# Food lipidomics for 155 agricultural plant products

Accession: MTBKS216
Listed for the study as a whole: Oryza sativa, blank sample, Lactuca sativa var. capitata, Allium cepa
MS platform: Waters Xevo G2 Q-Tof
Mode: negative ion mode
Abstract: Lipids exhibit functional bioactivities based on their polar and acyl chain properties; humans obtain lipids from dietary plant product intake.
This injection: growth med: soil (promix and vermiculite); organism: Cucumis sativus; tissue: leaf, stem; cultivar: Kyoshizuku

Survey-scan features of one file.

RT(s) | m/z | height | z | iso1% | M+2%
106 | 99.9273 | 2.8e2 | - | - | -
106 | 159.9804 | 2.6e2 | - | - | -
106 | 261.8939 | 7.3e2 | - | - | -
106 | 144.9238 | 3.2e2 | - | - | -
107 | 109.0418 | 6.9e2 | - | - | -
107 | 671.4664 | 3.7e2 | - | - | -
107 | 123.0561 | 2.9e2 | - | - | -
107 | 322.7150 | 2.8e2 | - | - | -
107 | 136.0501 | 2.3e2 | - | - | -
107 | 116.9311 | 2.0e2 | - | - | -
107 | 142.8811 | 2.3e2 | - | - | -
108 | 320.7193 | 3.2e2 | - | - | -
108 | 299.8638 | 2.6e2 | - | - | -
109 | 339.2006 | 3.5e2 | - | - | -
109 | 200.8522 | 3.1e2 | - | - | -
109 | 106.0418 | 2.4e2 | - | - | -
109 | 130.0415 | 2.0e2 | - | - | -
109 | 180.8367 | 5.3e2 | - | - | -
110 | 255.8230 | 6.2e2 | - | - | -
111 | 648.1217 | 2.3e2 | - | - | -
111 | 597.3174 | 3.1e2 | - | - | -
111 | 608.3247 | 2.8e2 | - | - | -
112 | 134.0352 | 2.5e2 | - | - | -
112 | 109.0398 | 5.8e2 | - | - | -
112 | 769.4399 | 4.3e2 | - | - | -
112 | 223.8398 | 3.3e2 | - | - | -
112 | 693.4506 | 2.7e2 | - | - | -
112 | 297.8660 | 2.7e2 | - | - | -
112 | 759.4105 | 2.4e2 | - | - | -
113 | 261.8971 | 4.7e2 | - | - | -
113 | 786.4372 | 2.3e2 | - | - | -
113 | 199.8062 | 5.6e2 | - | - | -
113 | 158.9766 | 5.5e2 | - | - | -
113 | 695.4722 | 3.1e2 | - | - | -
113 | 144.9260 | 2.5e2 | - | - | -
113 | 263.8934 | 2.4e2 | - | - | -
113 | 124.0533 | 2.0e2 | - | - | -
113 | 255.8254 | 6.3e2 | - | - | -
113 | 721.4236 | 2.8e2 | - | - | -
113 | 775.3991 | 2.8e2 | - | - | -
113 | 739.4273 | 2.2e2 | - | - | -
114 | 322.7133 | 2.9e2 | - | - | -
114 | 983.5639 | 2.8e2 | - | - | -
114 | 299.8672 | 3.5e2 | - | - | -
114 | 671.4745 | 3.1e2 | - | - | -
114 | 102.9502 | 2.2e2 | - | - | -
114 | 243.8995 | 4.5e2 | - | - | -
114 | 614.2375 | 2.1e2 | - | - | -
114 | 107.0273 | 2.0e2 | - | - | -
114 | 160.8429 | 2.0e2 | - | - | -
115 | 785.4421 | 4.6e2 | - | - | -
115 | 881.3995 | 3.9e2 | - | - | -
115 | 784.4080 | 3.3e2 | - | - | -
115 | 869.4679 | 2.4e2 | - | - | -
115 | 144.9222 | 4.3e2 | - | - | -
116 | 785.4097 | 3.8e2 | - | - | -
116 | 999.5623 | 4.1e2 | - | - | -
116 | 162.8383 | 3.4e2 | - | - | -
116 | 1000.5475 | 2.2e2 | - | - | -
116 | 767.4191 | 3.8e2 | - | - | -
116 | 142.8809 | 1.9e2 | - | - | -
117 | 180.8416 | 6.9e2 | - | - | -
118 | 691.4397 | 3.2e2 | - | - | -
118 | 160.8398 | 2.9e2 | - | - | -
118 | 107.0241 | 2.4e2 | - | - | -
118 | 476.1138 | 2.0e2 | - | - | -
118 | 158.9746 | 6.1e2 | - | - | -
118 | 259.8144 | 4.2e2 | - | - | -
118 | 320.7261 | 2.8e2 | - | - | -
118 | 210.9519 | 2.3e2 | - | - | -
119 | 691.4243 | 2.3e2 | - | - | -
119 | 453.2771 | 2.5e2 | - | - | -
119 | 697.4867 | 2.1e2 | - | - | -
119 | 137.0108 | 3.4e2 | - | - | -
119 | 144.9243 | 3.1e2 | - | - | -
119 | 124.0524 | 2.0e2 | - | - | -
119 | 476.1317 | 3.2e2 | - | - | -
119 | 223.8382 | 3.2e2 | - | - | -
120 | 142.8845 | 2.1e2 | - | - | -
120 | 107.0292 | 2.6e2 | - | - | -
120 | 671.4651 | 4.5e2 | - | - | -
120 | 162.8370 | 2.7e2 | - | - | -
120 | 101.9324 | 2.6e2 | - | - | -
121 | 257.8231 | 5.9e2 | - | - | -
121 | 160.8430 | 2.4e2 | - | - | -
121 | 162.8463 | 2.0e2 | - | - | -
121 | 109.0386 | 6.4e2 | - | - | -
121 | 476.1217 | 4.2e2 | - | - | -
121 | 107.0232 | 3.0e2 | - | - | -
121 | 134.0360 | 2.8e2 | - | - | -
122 | 322.7120 | 3.3e2 | - | - | -
122 | 299.8693 | 2.3e2 | - | - | -
122 | 713.4076 | 4.8e2 | - | - | -
122 | 691.4242 | 4.3e2 | - | - | -
122 | 693.4526 | 4.0e2 | - | - | -
122 | 318.7185 | 2.1e2 | - | - | -
123 | 255.8239 | 7.4e2 | - | - | -
123 | 106.0414 | 2.1e2 | - | - | -
123 | 199.8071 | 6.5e2 | - | - | -
123 | 671.4770 | 4.4e2 | - | - | -
123 | 162.8391 | 3.0e2 | - | - | -
123 | 134.0373 | 3.0e2 | - | - | -
124 | 322.7177 | 3.0e2 | - | - | -
124 | 221.8438 | 7.6e2 | - | - | -
124 | 200.8582 | 4.0e2 | - | - | -
124 | 257.8193 | 7.2e2 | - | - | -
124 | 259.8106 | 2.5e2 | - | - | -
124 | 320.7194 | 2.4e2 | - | - | -
125 | 713.4164 | 5.6e2 | - | - | -
125 | 261.8925 | 3.8e2 | - | - | -
125 | 659.4215 | 2.1e2 | - | - | -
125 | 669.4574 | 3.5e2 | - | - | -
125 | 160.8410 | 3.2e2 | - | - | -
125 | 691.4478 | 2.1e2 | - | - | -
126 | 656.2024 | 3.8e2 | - | - | -
126 | 297.8728 | 2.9e2 | - | - | -
126 | 144.8823 | 3.9e2 | - | - | -
126 | 199.8037 | 5.7e2 | - | - | -
126 | 691.4306 | 4.2e2 | - | - | -
126 | 142.8852 | 3.8e2 | - | - | -
126 | 159.9755 | 3.6e2 | - | - | -
126 | 115.9226 | 2.5e2 | - | - | -
126 | 655.2129 | 7.9e2 | 1 | 48 | -
127 | 842.4791 | 4.2e2 | - | - | -
127 | 257.8193 | 5.0e2 | - | - | -
127 | 121.0403 | 2.6e2 | - | - | -
127 | 869.4790 | 2.0e2 | - | - | -
127 | 160.8443 | 2.6e2 | - | - | -
127 | 144.9266 | 5.0e2 | - | - | -
127 | 884.5085 | 2.2e2 | - | - | -
128 | 867.5234 | 2.7e2 | - | - | -
128 | 857.4747 | 4.8e2 | - | - | -
128 | 137.0079 | 4.5e2 | - | - | -
128 | 674.4081 | 3.4e2 | - | - | -
128 | 869.4633 | 2.8e2 | - | - | -
128 | 671.4593 | 4.3e2 | - | - | -
128 | 669.4536 | 3.8e2 | - | - | -
128 | 144.9215 | 3.8e2 | - | - | -
129 | 195.8132 | 6.1e2 | - | - | -
129 | 199.8009 | 4.8e2 | - | - | -
129 | 838.5102 | 4.1e2 | - | - | -
129 | 900.4963 | 2.7e2 | - | - | -
129 | 927.4898 | 2.2e2 | - | - | -
129 | 136.0512 | 2.1e2 | - | - | -
129 | 867.5055 | 5.4e2 | - | - | -
129 | 695.4691 | 3.4e2 | - | - | -
129 | 851.5182 | 3.3e2 | - | - | -
129 | 857.4958 | 2.8e2 | - | - | -
129 | 875.4740 | 3.9e2 | - | - | -
129 | 883.5082 | 3.6e2 | - | - | -
130 | 884.4961 | 4.3e2 | - | - | -
130 | 869.5118 | 3.3e2 | - | - | -
130 | 121.0423 | 4.3e2 | - | - | -
130 | 803.5051 | 3.4e2 | - | - | -
130 | 868.5127 | 2.9e2 | - | - | -
130 | 883.4920 | 4.3e2 | - | - | -
130 | 873.4858 | 4.1e2 | 1 | 48 | 76
130 | 656.1315 | 3.5e2 | - | - | -
131 | 821.5116 | 5.9e2 | - | - | -
131 | 109.0380 | 5.1e2 | - | - | -
131 | 724.3464 | 2.8e2 | 1 | 48 | -
131 | 1175.7515 | 2.9e2 | - | - | -
132 | 869.4671 | 2.6e2 | - | - | -
132 | 551.3689 | 4.0e2 | - | - | -
134 | 662.3451 | 5.3e2 | - | - | -
134 | 691.4401 | 3.1e2 | - | - | -
134 | 122.0381 | 2.7e2 | - | - | -
134 | 624.3840 | 1.9e2 | - | - | -
135 | 223.8386 | 2.4e2 | - | - | -
135 | 693.4513 | 4.4e2 | - | - | -
135 | 259.8205 | 2.2e2 | - | - | -
135 | 401.0833 | 3.4e2 | - | - | -
135 | 221.8471 | 6.6e2 | - | - | -
135 | 136.0533 | 3.0e2 | - | - | -
135 | 696.4600 | 2.3e2 | - | - | -
136 | 257.8204 | 4.5e2 | - | - | -
136 | 137.0098 | 2.6e2 | - | - | -
136 | 160.8440 | 2.5e2 | - | - | -
136 | 255.8206 | 4.3e2 | - | - | -
136 | 101.9322 | 3.5e2 | - | - | -
136 | 243.8996 | 2.6e2 | - | - | -
136 | 297.8719 | 3.4e2 | - | - | -
137 | 158.9766 | 6.8e2 | - | - | -
137 | 322.7137 | 3.1e2 | - | - | -
137 | 672.4709 | 3.0e2 | - | - | -
137 | 261.8946 | 3.0e2 | - | - | -
137 | 116.9264 | 2.0e2 | - | - | -
137 | 883.5089 | 2.8e2 | - | - | -
137 | 695.4645 | 2.1e2 | - | - | -
138 | 107.0237 | 4.4e2 | - | - | -
138 | 669.4536 | 5.1e2 | - | - | -
138 | 144.9267 | 3.1e2 | - | - | -
138 | 263.8912 | 3.0e2 | - | - | -
138 | 320.7172 | 5.1e2 | - | - | -
139 | 837.5032 | 4.4e2 | - | - | -
139 | 694.4578 | 4.0e2 | - | - | -
139 | 257.8199 | 7.7e2 | - | - | -
139 | 611.3914 | 4.1e2 | - | - | -
139 | 180.8410 | 7.6e2 | - | - | -
139 | 670.4545 | 2.2e2 | - | - | -
140 | 142.8802 | 3.4e2 | - | - | -
140 | 770.4391 | 3.8e2 | - | - | -
140 | 121.0414 | 2.6e2 | - | - | -
140 | 259.8164 | 2.3e2 | - | - | -
140 | 134.0347 | 3.9e2 | - | - | -
140 | 144.8808 | 3.2e2 | - | - | -
141 | 199.8077 | 5.7e2 | - | - | -
141 | 130.0407 | 2.4e2 | - | - | -
142 | 753.4410 | 5.8e2 | 1 | 75 | -
142 | 693.4511 | 4.0e2 | - | - | -
142 | 651.4127 | 2.4e2 | - | - | -
142 | 695.4681 | 4.2e2 | - | - | -
142 | 322.7078 | 3.7e2 | - | - | -
143 | 670.4652 | 4.0e2 | - | - | -
143 | 263.8942 | 2.9e2 | - | - | -
143 | 123.0574 | 2.2e2 | - | - | -
143 | 106.0414 | 2.0e2 | - | - | -
143 | 984.5660 | 3.1e2 | - | - | -
144 | 672.4704 | 2.9e2 | - | - | -
144 | 259.8158 | 2.3e2 | - | - | -
144 | 377.1443 | 7.6e2 | - | - | -
144 | 765.4492 | 6.3e2 | - | - | -
144 | 121.0403 | 3.6e2 | - | - | -
144 | 144.9221 | 3.5e2 | - | - | -
144 | 134.0364 | 1.9e2 | - | - | -
145 | 378.1463 | 6.0e2 | - | - | -
145 | 440.0613 | 4.2e2 | - | - | -
145 | 438.0631 | 3.6e2 | - | - | -
145 | 755.4229 | 2.6e2 | - | - | -
145 | 255.8235 | 5.6e2 | - | - | -
145 | 671.4737 | 5.1e2 | - | - | -
146 | 869.4686 | 5.8e2 | - | - | -
146 | 783.4539 | 7.1e2 | - | - | -
146 | 693.4530 | 6.0e2 | - | - | -
146 | 480.3099 | 3.0e2 | - | - | -
146 | 116.9285 | 2.1e2 | - | - | -
146 | 870.5211 | 5.9e2 | - | - | -
146 | 243.9047 | 3.7e2 | - | - | -
146 | 691.4352 | 2.9e2 | - | - | -
146 | 144.8830 | 2.3e2 | - | - | -
146 | 670.4625 | 2.1e2 | - | - | -
147 | 637.3831 | 4.8e2 | - | - | -
147 | 854.4953 | 3.2e2 | - | - | -
147 | 568.3640 | 2.5e2 | - | - | -
147 | 783.4888 | 5.6e2 | - | - | -
147 | 1029.5648 | 4.2e2 | - | - | -
147 | 255.8308 | 3.7e2 | - | - | -
147 | 187.0629 | 2.6e2 | - | - | -
147 | 779.4579 | 2.6e2 | - | - | -
147 | 201.8011 | 2.5e2 | - | - | -
147 | 669.4523 | 5.9e2 | - | - | -
147 | 142.8832 | 3.5e2 | - | - | -
147 | 853.4879 | 3.5e2 | - | - | -
148 | 717.4190 | 3.6e2 | - | - | -
148 | 695.4517 | 3.1e2 | - | - | -
148 | 638.3949 | 2.1e2 | - | - | -
148 | 870.4998 | 6.4e2 | - | - | -
148 | 137.0123 | 2.6e2 | - | - | -
148 | 697.4811 | 2.2e2 | - | - | -
148 | 130.0466 | 2.2e2 | - | - | -
148 | 871.4692 | 2.0e2 | - | - | -
148 | 662.3988 | 3.9e2 | - | - | -
148 | 220.8472 | 2.5e2 | - | - | -
148 | 863.4866 | 2.0e2 | - | - | -
149 | 691.4370 | 4.8e2 | - | - | -
149 | 159.9774 | 4.3e2 | - | - | -
149 | 200.8551 | 2.4e2 | - | - | -
149 | 134.8941 | 2.0e2 | - | - | -
150 | 322.7156 | 5.2e2 | - | - | -
150 | 647.4307 | 4.4e2 | - | - | -
150 | 320.7205 | 3.4e2 | - | - | -
150 | 847.4927 | 2.9e2 | - | - | -
150 | 651.4043 | 6.0e2 | - | - | -
150 | 856.5310 | 3.4e2 | - | - | -
150 | 663.4198 | 3.9e2 | 1 | 51 | -
150 | 150.0663 | 2.7e2 | - | - | -
150 | 180.8427 | 4.0e2 | - | - | -
151 | 255.8239 | 6.2e2 | - | - | -
151 | 257.8253 | 4.3e2 | - | - | -
151 | 162.8401 | 2.5e2 | - | - | -
151 | 672.4626 | 2.4e2 | - | - | -
151 | 320.7142 | 2.2e2 | - | - | -
151 | 695.4661 | 3.9e2 | - | - | -
151 | 870.5050 | 2.9e2 | - | - | -
151 | 259.8201 | 2.4e2 | - | - | -
151 | 221.8456 | 7.0e2 | - | - | -
151 | 857.5024 | 2.5e2 | - | - | -
151 | 843.4867 | 2.0e2 | - | - | -
151 | 847.4816 | 4.3e2 | - | - | -
152 | 868.5072 | 4.6e2 | 1 | 41 | -
152 | 144.8870 | 2.2e2 | - | - | -
152 | 160.8457 | 4.0e2 | - | - | -
152 | 144.9240 | 3.0e2 | - | - | -
152 | 662.4062 | 2.9e2 | - | - | -
152 | 760.2523 | 3.0e2 | - | - | -
152 | 137.0103 | 4.1e2 | - | - | -
152 | 101.9349 | 2.6e2 | - | - | -
153 | 1155.9980 | 4.4e2 | - | - | -
153 | 670.4536 | 3.7e2 | - | - | -
153 | 762.2513 | 4.6e2 | 1 | 58 | -
153 | 121.0430 | 3.3e2 | - | - | -
153 | 144.8844 | 3.3e2 | - | - | -
154 | 868.5229 | 5.5e2 | - | - | -
154 | 842.5027 | 2.3e2 | - | - | -
154 | 199.8081 | 5.6e2 | - | - | -
154 | 146.0345 | 2.8e2 | - | - | -
154 | 873.5226 | 2.4e2 | - | - | -
154 | 142.8835 | 2.3e2 | - | - | -
154 | 136.0542 | 2.3e2 | - | - | -
154 | 637.3854 | 6.4e2 | - | - | -
154 | 653.4357 | 6.0e2 | 1 | 51 | -
154 | 636.3862 | 5.0e2 | - | - | -
154 | 160.8449 | 2.6e2 | - | - | -
154 | 123.0602 | 2.2e2 | - | - | -
154 | 884.4980 | 2.1e2 | - | - | -
155 | 653.4241 | 5.7e2 | - | - | -
155 | 869.5250 | 2.0e2 | - | - | -
155 | 689.4277 | 2.0e2 | - | - | -
155 | 693.4569 | 6.6e2 | - | - | -
155 | 851.5067 | 4.5e2 | - | - | -
155 | 221.8424 | 6.0e2 | - | - | -
155 | 255.8233 | 4.3e2 | - | - | -
155 | 121.0384 | 2.2e2 | - | - | -
155 | 872.5263 | 2.1e2 | - | - | -
156 | 796.4854 | 3.6e2 | - | - | -
156 | 142.8856 | 3.1e2 | - | - | -
156 | 662.4110 | 2.8e2 | - | - | -
156 | 259.8198 | 2.6e2 | - | - | -
156 | 692.4467 | 2.4e2 | - | - | -
156 | 853.4823 | 5.9e2 | - | - | -
156 | 670.4570 | 4.6e2 | - | - | -
156 | 821.5071 | 2.9e2 | - | - | -
156 | 322.7190 | 2.7e2 | - | - | -
156 | 148.0522 | 2.4e2 | - | - | -
156 | 901.5559 | 3.2e2 | - | - | -
156 | 845.4884 | 2.6e2 | - | - | -
156 | 647.4407 | 2.8e2 | - | - | -
157 | 121.0427 | 4.9e2 | - | - | -
157 | 144.8839 | 3.5e2 | - | - | -
157 | 854.5014 | 2.9e2 | - | - | -
157 | 694.4595 | 2.6e2 | - | - | -
157 | 797.4864 | 2.5e2 | - | - | -
157 | 934.5597 | 2.2e2 | - | - | -
157 | 906.5236 | 4.5e2 | - | - | -
157 | 691.4245 | 4.1e2 | - | - | -
157 | 116.9300 | 2.1e2 | - | - | -
157 | 669.4543 | 5.7e2 | - | - | -
157 | 837.5535 | 2.3e2 | - | - | -
157 | 868.5004 | 3.3e2 | - | - | -
157 | 908.5204 | 2.8e2 | - | - | -
157 | 841.4980 | 2.7e2 | - | - | -
158 | 858.4632 | 2.4e2 | - | - | -
158 | 901.5839 | 3.1e2 | - | - | -
158 | 907.5282 | 2.6e2 | - | - | -
158 | 695.4704 | 3.5e2 | - | - | -
158 | 785.4866 | 3.5e2 | - | - | -
158 | 697.4775 | 2.6e2 | - | - | -
158 | 857.4851 | 2.5e2 | - | - | -
158 | 843.4981 | 2.0e2 | - | - | -
158 | 851.5215 | 7.5e2 | 1 | 66 | -
158 | 805.5185 | 2.2e2 | - | - | -
159 | 869.4926 | 3.5e2 | - | - | -
159 | 259.8163 | 2.4e2 | - | - | -
159 | 189.8599 | 2.4e2 | - | - | -
159 | 821.5181 | 2.4e2 | - | - | -
159 | 933.5448 | 5.9e2 | - | - | -
159 | 137.0095 | 2.7e2 | - | - | -
159 | 882.5543 | 6.4e2 | - | - | -
159 | 900.5562 | 6.0e2 | - | - | -
159 | 784.4910 | 3.8e2 | - | - | -
159 | 693.4601 | 3.5e2 | - | - | -
159 | 144.0562 | 3.2e2 | - | - | -
160 | 693.4482 | 6.9e2 | - | - | -
160 | 867.5151 | 5.9e2 | - | - | -
160 | 853.4676 | 3.8e2 | - | - | -
160 | 255.8222 | 3.6e2 | - | - | -
160 | 855.5025 | 2.4e2 | - | - | -
160 | 672.4700 | 3.2e2 | - | - | -
160 | 837.5556 | 2.8e2 | - | - | -
160 | 116.9286 | 2.8e2 | - | - | -
160 | 901.5540 | 2.2e2 | - | - | -
160 | 106.0430 | 2.8e2 | - | - | -
160 | 830.5227 | 2.4e2 | - | - | -
160 | 130.0409 | 2.2e2 | - | - | -
161 | 645.4230 | 7.9e2 | - | - | -
161 | 122.0302 | 3.0e2 | - | - | -
161 | 917.5661 | 5.6e2 | - | - | -
161 | 257.8190 | 5.3e2 | - | - | -
161 | 159.9802 | 2.7e2 | - | - | -
161 | 261.8959 | 2.1e2 | - | - | -
161 | 101.9318 | 2.0e2 | - | - | -
162 | 694.4553 | 4.9e2 | - | - | -
162 | 121.0407 | 3.7e2 | - | - | -
162 | 322.7114 | 2.4e2 | - | - | -
162 | 162.8426 | 3.0e2 | - | - | -
162 | 636.3942 | 2.7e2 | - | - | -
162 | 853.4747 | 2.6e2 | - | - | -
162 | 200.8632 | 2.4e2 | - | - | -
162 | 255.8258 | 5.9e2 | - | - | -
162 | 320.7119 | 3.8e2 | - | - | -
